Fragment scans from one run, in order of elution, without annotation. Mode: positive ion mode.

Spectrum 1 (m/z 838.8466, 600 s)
430.9213=100.00 362.9293=79.05 184.0734=72.56 768.5963=38.26 208.0005=36.45 226.9541=36.11 498.9116=36.11 653.5639=34.30 294.9465=31.76 767.5826=27.81 772.5203=24.91 691.2696=24.55 499.9081=21.30 633.4009=21.30 431.9157=20.94 674.1668=20.94 835.5088=19.49 185.0748=19.13 299.3000=19.13 708.4913=19.13 713.7985=19.13 518.8851=18.41 622.8219=18.41 707.4852=18.41 739.9766=18.41 270.9720=18.05 432.9181=17.69 200.9562=16.97 746.5581=16.97 772.5889=16.97 540.7672=16.60 767.6242=16.60 773.5170=16.60 709.5034=16.25 305.1679=15.88 567.8955=15.88

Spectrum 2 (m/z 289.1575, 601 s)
163.0229=100.00 248.1577=79.25 222.0049=73.58 276.1663=49.05

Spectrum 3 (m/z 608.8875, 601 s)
200.9546=100.00 336.9273=26.22 226.9520=23.28 223.1035=22.29 425.3816=20.65 129.9847=19.68 467.5522=19.35 282.3180=19.02 325.2814=18.69 329.2453=18.69 359.0062=18.36 299.3034=17.70 135.0056=17.05 179.1503=16.72 541.4802=16.06 606.7208=16.06 474.9355=15.73 519.8784=14.43 607.1180=13.77 417.3745=13.44 477.2892=13.44 570.3596=13.44 270.9805=13.11 466.8666=13.11 509.4624=13.11 158.9650=12.79 201.9533=12.79 574.8457=12.79 254.9948=12.46 420.8580=12.46 511.8055=12.13 606.4481=11.80 375.2499=10.82 399.8673=10.82 492.5708=10.82 492.8050=10.49

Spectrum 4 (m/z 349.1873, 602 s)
349.1875=100.00 175.1268=26.88 184.0879=23.72 335.1689=18.58 305.2131=16.21 262.2569=15.81 287.1546=15.81 182.9475=13.44 153.0515=13.05

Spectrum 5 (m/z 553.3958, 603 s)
313.1848=100.00 551.6342=58.01 550.6337=34.03 314.1901=29.17 311.3140=24.30 135.0800=23.96 518.8216=19.45 202.0495=18.41 140.1389=18.05 227.2516=18.05 145.9585=17.71 158.9600=16.66 282.3211=16.66 226.9535=16.32 283.1085=16.32 315.1842=16.32 251.1734=15.97 551.3515=15.97 254.2771=14.23 551.6931=14.23 550.5344=12.50 251.1261=11.46 325.3891=11.46 551.3794=11.46 553.4035=11.46 264.9743=10.77 550.4224=10.42 551.3580=8.68 469.3182=7.98 313.3082=7.64 550.8707=5.90

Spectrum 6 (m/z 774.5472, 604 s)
184.0741=100.00 362.9332=30.81 164.0115=30.03 772.5380=29.61 430.9227=25.85 774.5496=24.45 226.9543=22.07 771.5295=15.11 733.5403=14.51 732.5041=13.72 390.2787=12.93 731.5131=12.93 707.5328=12.13 158.9659=11.73 307.3063=11.73 313.9814=11.53 429.5251=11.53 626.2487=11.53 500.8296=11.13 692.8560=11.13 337.3000=10.93 612.5610=10.93 733.5085=10.93 270.2289=10.74 428.2639=10.53 141.9874=10.34 431.9166=10.34 440.8508=10.34 196.0131=10.14 637.2033=10.14 616.8121=9.94 632.5998=9.94 145.9994=9.74 325.2742=9.74 381.3115=9.74 387.2982=9.74

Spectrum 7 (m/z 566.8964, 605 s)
226.9549=100.00 158.9653=65.77 284.2918=16.85 136.1138=13.26 368.8913=12.01 104.1091=11.29 268.2988=11.29 497.3882=10.57 281.2924=10.03 227.9559=9.50 283.2961=9.32 301.8878=9.32 362.9345=9.32 491.3172=9.32 289.1580=9.14 310.3105=9.14 311.3160=9.14 241.0641=8.78 417.3216=8.78 121.0999=8.60 349.3611=8.42 481.2584=8.42 107.9845=8.25 150.1307=8.25 159.9728=7.53 390.8432=7.53 430.8708=7.53 525.0598=7.35 135.0037=7.17 388.2487=6.99 327.3486=6.81 379.0995=6.63 282.2720=6.27 524.4534=6.27 564.4286=6.09 526.3466=5.73

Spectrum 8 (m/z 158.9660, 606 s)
131.0625=100.00 146.0897=93.60 145.0762=43.99 148.1160=24.80

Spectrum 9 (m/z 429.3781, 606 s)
165.0934=100.00 158.9659=87.16 166.0968=47.75 226.9559=44.78 205.1243=39.11 177.0926=36.72 163.1167=36.43 201.1292=33.13 149.0981=26.27 233.1512=22.39 139.0761=18.81 137.0619=18.51 198.2317=18.51 282.2185=18.21 188.1251=17.91 427.3459=17.91 215.1463=17.61 331.2671=17.61 137.0973=17.31 205.1676=17.31 109.1000=17.02 194.0952=17.02 145.1014=16.71 160.1239=16.71 177.1368=16.71 427.3151=16.71 107.0888=16.42 137.1302=16.42 218.1373=16.42 147.0811=16.13 173.0942=16.13 187.1150=16.13 191.1098=16.13 338.3865=16.13 355.3015=16.13 203.1507=15.82

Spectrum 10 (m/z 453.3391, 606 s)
187.0384=100.00 188.0402=28.15 409.2944=16.94 162.9442=16.66 285.0305=14.21 135.0014=13.11 167.0086=12.84 272.0706=12.29 411.3343=12.02 179.1050=11.75 383.3077=10.11 451.3678=10.11 123.0459=9.84 413.2780=9.01 385.1780=8.74 453.3445=8.20 386.3060=7.92 187.1246=7.38 412.2146=5.19

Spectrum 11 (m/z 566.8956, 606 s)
226.9543=100.00 158.9650=28.20 310.3210=13.77 406.3541=12.55 181.0867=9.31 224.2494=9.18 315.9098=8.37 311.1770=8.23 299.3103=7.97 463.2459=7.97 161.1379=7.82 194.0869=7.56 216.9221=7.29 229.9658=7.15 236.1332=7.02 294.9328=7.02 132.1012=6.75 240.9684=6.75 251.1135=6.61 256.8861=6.61 283.3262=6.21 322.8846=6.07 520.6001=5.94 136.1113=5.80 468.3142=5.80 565.2711=5.67 230.9235=5.53 153.0663=5.40 175.0294=5.40 228.9649=5.40 109.1000=5.13 282.2913=4.86 309.3261=4.45 270.9818=4.18 300.8893=4.05 385.9189=4.05

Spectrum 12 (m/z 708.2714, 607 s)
667.2471=100.00 669.2487=34.94 668.2460=28.22 184.0716=19.82 670.2432=15.11 362.9387=7.62 411.3383=7.28 317.2093=7.17 653.1926=7.06 124.9985=6.95 302.9399=6.83 671.2303=6.72 560.5210=6.60 502.3272=6.38 297.0936=6.27 310.9126=6.27 478.8514=6.27 226.9577=6.16 338.9652=6.05 181.0814=5.82 233.9121=5.82 594.4206=5.82 607.3921=5.82 661.5148=5.82 664.4768=5.82 687.2830=5.71 705.5092=5.71 340.2856=5.60 394.8963=5.60 390.8647=5.49 439.1476=5.49 642.9231=5.49 671.3973=5.49 304.9732=5.26 414.1321=5.26 185.0748=5.15

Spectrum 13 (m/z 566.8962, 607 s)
226.9555=100.00 158.9666=32.57 227.9602=12.52 296.1304=12.22 140.9624=11.91 282.2830=10.25 159.9728=9.80 418.1840=9.80 294.9458=9.66 279.9096=9.05 428.3174=9.05 123.0437=8.45 228.9619=8.45 319.2365=8.45 564.5379=8.45 221.0423=8.00 321.2380=8.00 298.9179=7.84 555.8144=7.84 106.9509=7.09 160.9661=7.09 300.3131=7.09 565.3563=6.79 310.3123=6.49 407.3560=6.34 414.3063=6.34 135.0014=6.18 363.9403=6.03 132.9902=5.88 288.1504=5.88 283.2863=5.73 410.6645=5.43 311.3210=5.13 499.2097=5.13 564.6041=4.98 290.0081=4.83

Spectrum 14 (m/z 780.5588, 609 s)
780.5558=100.00 184.0758=87.30 597.4963=73.05 721.4841=63.82 722.4855=39.89 146.9808=38.40 387.2888=28.93 388.2998=22.19 362.9538=18.70 575.5253=17.96 389.3100=17.46 134.9985=15.95 362.2787=15.71 724.5528=15.71 360.2592=15.21 97.0623=14.97 98.9814=14.71 158.9668=14.71 268.0446=14.47 149.0961=14.21 589.5493=14.21 267.2762=13.96 339.3009=13.96 201.1706=13.72 506.9141=13.72 723.5056=13.46 447.8905=13.22 548.8500=13.22 719.5206=12.96 778.4804=12.72 183.0094=12.47 203.1911=12.47 304.1709=12.47 598.4989=12.47 129.0583=12.22 140.9648=12.22

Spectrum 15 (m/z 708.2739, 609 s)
667.2408=100.00 184.0798=52.59 668.2482=42.97 226.9533=38.53 135.0037=33.72 336.9292=32.96 651.2131=25.93 705.5724=25.93 669.2583=25.56 95.0862=23.71 175.1189=21.85 670.2224=21.85 362.9286=21.11 185.0818=20.74 340.3149=20.74 341.3033=20.00 520.8635=20.00 200.9534=19.26 265.9685=19.26 505.8259=19.26 107.9700=18.88 663.4255=18.88 507.2502=18.52 573.2198=18.15 104.1071=17.77 401.9434=17.77 641.5210=17.77 216.9251=17.41 569.3867=17.04 369.9026=16.66 379.1693=16.66 339.2767=16.30 436.8692=16.30 643.5793=16.30 266.9769=15.93 418.8802=15.93

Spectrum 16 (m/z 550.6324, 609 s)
550.6328=100.00 211.0965=27.88 180.0999=22.79 518.3638=21.77 548.5330=21.77 226.9542=21.42 340.8769=20.41 548.8593=19.73 176.0710=16.66 388.8449=16.66 416.2571=16.32 434.8541=16.32 366.9001=15.65 547.4048=15.65 158.9675=15.31 413.2740=15.31 312.1995=14.62 411.3215=14.62 509.5703=14.28 300.9238=13.61 124.0812=13.27 394.3586=12.93 205.0479=11.90 223.1005=11.22 314.1895=11.22 367.9301=10.21 218.9229=9.86 548.4025=8.84 311.2964=8.50 399.3223=7.82

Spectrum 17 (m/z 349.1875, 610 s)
349.1854=100.00 347.1881=46.00 125.0141=26.49 262.2536=25.49 150.1307=24.50 158.9625=21.00 269.2581=3.00

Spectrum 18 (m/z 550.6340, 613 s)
550.6347=100.00 158.0304=21.98 158.9678=19.51 473.8172=19.19 311.0647=18.88 217.0804=17.33 208.9476=17.03 522.2998=16.41 162.9391=15.48 226.9559=15.48 207.0992=15.17 235.1373=14.86 413.9823=14.86 288.1470=14.55 413.2133=13.93 230.9326=13.32 449.3870=12.70 341.2591=12.38 467.1263=12.07 548.3140=12.07 548.4910=12.07 298.9191=11.77 547.3590=9.91 313.1884=8.36 420.8580=7.74 547.5267=6.19 280.8427=5.57 280.2027=4.95 485.3624=2.79

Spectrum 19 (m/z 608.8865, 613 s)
200.9543=100.00 226.9543=42.29 605.3196=25.61 553.0683=21.61 265.1331=20.06 227.9572=19.45 314.2741=19.45 437.2811=18.21 282.3058=17.90 198.9777=17.59 330.1488=17.59 548.8453=17.59 140.9600=17.29 124.0546=16.98 270.9764=16.98 281.1263=16.98 390.8498=16.98 223.1332=16.66 135.0014=16.36 335.1069=16.36 416.8948=16.36 521.5769=16.05 336.1825=15.43 566.4262=15.43 539.8513=15.12 228.9619=14.50 380.8181=13.89 555.3828=13.89 606.4268=13.89 265.9714=13.57 226.2207=13.27 320.9563=12.96 291.2295=12.66 358.8328=12.66 488.8412=12.66 493.5696=12.66

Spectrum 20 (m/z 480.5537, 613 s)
480.5567=100.00 235.1465=12.29 413.2821=11.79 437.3560=11.11 273.1320=9.59 343.0593=9.09 214.2571=7.91 270.3237=7.91 309.1791=7.57 443.8520=7.57 123.0415=7.24 441.3064=7.24 119.0868=7.07 411.3343=6.73 462.3468=6.73 142.9578=6.57 298.9248=6.57 162.9442=6.40 209.1290=6.40 162.9671=6.23 230.9266=6.23 343.1220=6.06 478.9734=5.89 323.8759=5.73 208.9506=5.55 148.9407=5.22 266.1061=5.22 478.2854=4.71 347.2818=4.04 275.9283=3.70 478.5553=3.53 137.0533=3.37 242.2893=2.53

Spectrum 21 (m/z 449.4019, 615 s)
158.9665=100.00 447.2968=67.29 447.3684=65.48 449.4054=64.55 328.8410=58.20 263.1180=52.73 128.9589=50.93 226.9577=47.27 135.0800=46.36 149.0233=45.46 106.9529=43.63 221.1103=40.92 277.1429=39.99 107.9671=34.55 122.0984=34.55 175.9521=30.91 381.3115=30.91 417.2403=28.17 302.1714=27.27 325.8811=24.55 447.2674=24.55 389.3003=22.73 447.1158=17.27 137.0183=10.91 446.9307=10.00 242.9496=5.45

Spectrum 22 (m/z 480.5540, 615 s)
480.5544=100.00 270.9884=9.06 178.0677=7.95 206.0751=7.39 469.6718=7.39 273.1418=7.25 293.1686=7.11 140.9600=6.98 183.0632=6.98 439.2143=6.98 164.9369=6.56 254.2898=6.27 256.3059=6.27 413.2173=6.14 242.2862=5.86 344.1328=5.86 478.3289=5.72 149.0160=5.58 270.3205=5.44 381.1017=5.44 411.3181=4.60 414.2820=4.60 379.3980=3.77 190.9334=3.63 478.5335=2.65 351.1833=2.09 476.2767=1.95

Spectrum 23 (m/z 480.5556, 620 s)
480.5544=100.00 190.9169=4.17 228.2638=3.96 461.3118=3.90 156.9789=3.49 217.1068=3.28 242.2878=3.28 464.4718=3.14 226.9607=3.01 229.0493=2.94 111.0062=2.87 423.2458=2.87 348.8970=2.80 352.2358=2.80 240.9220=2.73 230.9281=2.67 325.1020=2.67 389.2257=2.60 411.3262=2.46 478.5580=2.46 282.3087=2.19 440.1741=1.91 478.8688=1.84 475.7166=1.78 335.1798=1.71 435.2401=1.57 457.5153=1.44

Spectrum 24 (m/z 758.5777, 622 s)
184.0756=100.00 226.9590=15.28 758.5709=13.34 490.1313=9.72 696.4596=8.81 755.5523=8.81 185.0784=8.42 194.9974=8.29 530.8077=8.29 602.8397=8.29 122.0955=7.90 362.9320=7.64 756.5707=7.64 488.8632=7.51 615.5669=7.51 702.1118=7.39 207.9995=7.25 274.0471=7.25 420.8766=7.25 530.8582=7.25 265.9670=7.12 447.9284=7.12 472.8906=7.12 352.8897=6.99 434.9125=6.99 129.9870=6.74 200.9505=6.60 364.2897=6.60 402.9535=6.60 553.4615=6.60 599.5897=6.60 649.7637=6.48 276.9441=6.35 158.9662=6.09 266.2653=6.09 325.3245=6.09

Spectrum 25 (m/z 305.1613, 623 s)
305.1613=100.00 212.2437=84.96 230.1228=52.20 91.0581=42.48 275.1486=39.82 267.0745=29.20

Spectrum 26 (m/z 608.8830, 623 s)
200.9543=100.00 226.9537=22.07 336.9347=16.39 340.9320=14.78 270.9840=13.96 134.9999=13.77 268.9642=13.56 129.9870=12.95 275.1651=12.76 282.3261=12.55 308.9097=11.54 158.9625=11.33 162.9493=11.33 606.3925=11.33 332.8882=10.73 606.4904=10.73 405.9153=10.53 137.0603=10.32 605.4175=10.32 359.2212=10.12 268.9414=9.92 347.1854=9.92 284.3287=9.52 467.1693=9.11 140.1437=8.91 265.9745=8.70 204.1967=7.89 409.9872=7.89 566.4404=7.89 607.2994=7.89 362.9349=7.69 404.9194=7.49 567.3882=7.49 280.1227=7.29 433.2577=7.09 242.9310=6.88

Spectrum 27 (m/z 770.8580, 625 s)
430.9191=100.00 767.5842=71.34 768.5626=64.70 184.0759=49.07 226.9554=45.90 498.9114=45.63 362.9284=39.79 150.1319=19.63 431.9373=19.63 766.5912=17.50 146.9798=15.92 632.5780=15.38 662.7900=15.38 708.5284=15.38 699.2986=15.12 670.7401=14.86 227.9602=14.59 627.5280=14.59 304.9732=14.32 452.2985=14.06 566.8931=14.06 216.9280=13.53 294.9376=13.53 341.1599=13.53 630.5429=13.53 289.1648=13.26 164.0104=13.00 500.9232=13.00 518.8262=12.73 680.8286=12.73 689.8262=12.73 768.8195=12.73 632.7850=12.20 327.1758=11.94 379.1848=11.67 631.5679=11.14

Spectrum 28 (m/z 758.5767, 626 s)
184.0758=100.00 756.5511=62.55 226.9527=19.97 352.9159=18.73 185.0775=14.04 755.5503=13.11 320.1530=12.79 168.0776=12.32 440.8717=11.08 292.1574=10.77 164.0155=10.46 336.8105=10.30 284.9174=10.14 268.9446=8.89 648.5620=8.73 150.1307=8.58 362.9180=8.58 533.8429=8.42 420.9234=8.27 135.0002=7.96 532.8639=7.80 638.8622=7.80 404.9205=7.64 455.2110=7.49 488.9204=7.49 621.0451=7.49 336.9237=7.33 365.2894=7.33 718.5013=7.33 756.4543=7.33 527.8818=7.18 755.3495=7.18 216.9344=7.02 265.9731=7.02 535.2923=7.02 573.4835=7.02

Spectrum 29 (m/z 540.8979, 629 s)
200.9536=100.00 135.0048=27.49 158.9668=24.76 129.9870=20.86 264.2718=15.60 226.9531=15.21 467.2639=12.48 239.9715=11.69 270.9887=11.69 299.0659=11.50 267.9729=11.11 282.3217=11.11 230.9326=10.72 140.9648=9.94 204.0659=9.55 419.0432=9.55 422.2105=9.55 537.6276=9.55 358.2148=9.36 539.2688=9.36 285.9755=9.16 286.3088=8.97 283.3229=8.77 225.1772=8.58 538.6002=8.58 148.9310=8.18 528.4307=8.18 172.0746=7.99 265.9633=7.80 340.3112=7.80 470.4226=7.80 136.0115=7.60 254.2835=7.60 201.9590=7.41 524.4078=7.41 146.9846=7.21

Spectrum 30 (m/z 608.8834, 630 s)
200.9571=100.00 270.9875=41.70 336.9326=30.83 158.9667=29.00 607.3785=25.90 268.9368=18.65 538.6174=17.61 139.0737=16.32 605.2707=14.77 352.8823=14.25 248.9076=13.48 379.2003=13.48 606.3287=13.21 438.3264=12.95 500.3576=12.95 129.9870=12.18 201.9505=11.14 352.4375=11.14 592.8205=11.14 132.9890=10.88 282.3139=10.62 553.5786=10.62 297.3372=10.36 402.9975=10.10 521.6087=10.10 449.9525=9.84 454.4894=9.84 520.5840=9.58 283.3229=9.33 295.3193=9.07 462.0002=8.81 252.8700=8.55 421.8794=8.29 226.9497=7.77 452.1715=7.77 605.4421=7.77

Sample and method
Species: Homo sapiens
Instrument: maXis
Clinical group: cystic fibrosis
Method: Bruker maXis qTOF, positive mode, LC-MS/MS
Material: sputum
Extract: ethyl acetate then methanol
Dataset: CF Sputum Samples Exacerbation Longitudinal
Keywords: cystic fibrosis, sputum
